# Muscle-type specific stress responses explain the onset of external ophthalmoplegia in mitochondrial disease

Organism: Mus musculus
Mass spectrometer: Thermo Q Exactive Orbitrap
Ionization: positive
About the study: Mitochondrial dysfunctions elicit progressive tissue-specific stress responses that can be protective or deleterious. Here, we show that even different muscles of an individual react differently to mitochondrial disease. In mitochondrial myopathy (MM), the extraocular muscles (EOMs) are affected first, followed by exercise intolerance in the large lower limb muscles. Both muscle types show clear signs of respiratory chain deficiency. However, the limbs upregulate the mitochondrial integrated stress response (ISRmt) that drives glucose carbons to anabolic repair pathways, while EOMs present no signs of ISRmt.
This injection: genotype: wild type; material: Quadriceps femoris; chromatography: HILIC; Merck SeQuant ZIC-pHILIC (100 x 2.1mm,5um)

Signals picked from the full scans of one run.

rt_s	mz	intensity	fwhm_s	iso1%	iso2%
272	145.142	6.3e5	7	-	-
272	257.113	3.5e5	13	-	-
272	283.129	2.6e5	25	20	-
272	277.272	1.7e5	29	-	-
272	242.284	7.8e4	34	-	-
274	255.145	1.7e6	25	11	-
274	144.066	3.1e5	38	-	-
274	479.192	2.1e5	14	27	-
274	269.101	1.6e5	14	-	-
274	277.127	1.5e5	14	-	-
274	143.070	1.5e5	16	-	-
274	323.121	1.3e5	21	-	-
275	258.170	1.9e6	21	15	-
275	274.165	2.1e5	18	-	-
275	60.056	9.5e4	7	-	-
278	139.073	2.9e5	15	-	-
278	212.106	1.1e5	19	-	-
278	213.094	8.7e4	43	-	-
280	112.039	2.2e5	9	-	-
280	119.070	1.2e5	16	-	-
281	82.053	1.7e6	18	-	-
281	61.040	5.9e5	7	-	-
281	207.113	3.1e5	19	20	-
281	99.055	1.8e5	14	-	-
282	124.112	1.2e6	13	10	-
282	205.118	4.5e5	26	-	-
282	149.092	3.8e5	12	-	-
282	147.065	2.2e5	20	-	-
282	281.295	1.3e5	42	-	-
282	112.051	1.1e5	12	-	-
282	109.065	9.4e4	21	-	-
283	258.108	2.7e5	14	-	-
283	339.082	2.1e5	12	-	-
283	103.039	9.3e4	19	-	-
283	187.058	7.8e4	19	-	-
284	182.102	1.1e6	19	8	-
284	165.076	9.0e5	19	7	-
284	317.100	5.5e5	14	13	-
284	278.117	1.9e5	24	-	-
284	154.053	1.3e5	12	-	-
284	87.044	1.0e5	32	-	-
284	236.073	8.8e4	42	-	-
285	171.076	1.5e6	29	8	-
285	173.129	3.6e5	26	9	-
285	178.053	2.5e5	18	-	-
285	189.069	1.3e5	24	-	-
285	270.128	1.0e5	19	-	-
285	186.149	1.0e5	13	-	-
285	276.126	9.8e4	19	-	-
287	72.081	4.1e5	9	-	-
287	472.175	3.7e5	25	22	-
287	236.164	8.6e4	21	-	-
288	118.086	2.1e6	13	-	-
288	184.170	3.3e5	29	20	-
288	250.051	1.3e5	21	-	-
289	342.239	7.9e5	34	-	-
289	61.040	6.4e5	53	-	-
289	146.027	1.2e5	41	-	-
289	200.092	9.7e4	18	-	-
290	139.042	9.2e5	11	4	5
290	305.189	1.4e5	13	27	-
290	164.128	1.1e5	8	-	-
290	282.191	8.9e4	26	-	-
290	155.082	8.5e4	14	-	-
291	146.118	1.0e6	8	-	-
291	269.124	7.1e5	25	-	-
291	132.077	2.0e5	5	-	-
291	376.212	1.5e5	21	-	-
291	400.244	1.0e5	74	-	-
291	199.181	8.5e4	74	-	-
292	311.171	5.7e5	11	16	-
292	126.066	5.7e5	16	-	-
292	156.089	4.9e5	11	-	-
292	137.059	4.6e5	12	-	-
292	127.068	3.3e5	6	-	-
292	176.092	1.6e5	13	-	-
292	315.158	1.2e5	42	-	-
292	229.244	1.0e5	12	-	-
292	271.140	9.7e4	14	-	-
292	160.062	9.0e4	9	-	-
292	215.094	9.0e4	73	-	-
292	170.092	8.3e4	11	-	-
294	343.242	1.5e5	32	-	-
295	219.080	1.2e5	20	-	-
295	137.068	8.6e4	11	-	-
296	243.117	5.1e5	26	-	-
296	214.051	5.0e5	11	-	-
296	115.087	2.5e5	9	-	-
296	186.076	2.4e5	11	-	-
296	208.064	2.1e5	25	-	-
296	194.065	1.6e5	13	-	-
296	225.132	1.6e5	81	-	-
296	271.093	1.5e5	8	-	-
296	229.059	1.4e5	8	-	-
296	205.143	1.1e5	73	-	-
296	103.021	1.0e5	12	-	-
296	232.129	7.9e4	20	-	-
296	159.077	7.7e4	18	-	-
297	128.954	1.1e5	28	-	-
297	391.284	1.0e5	12	-	-
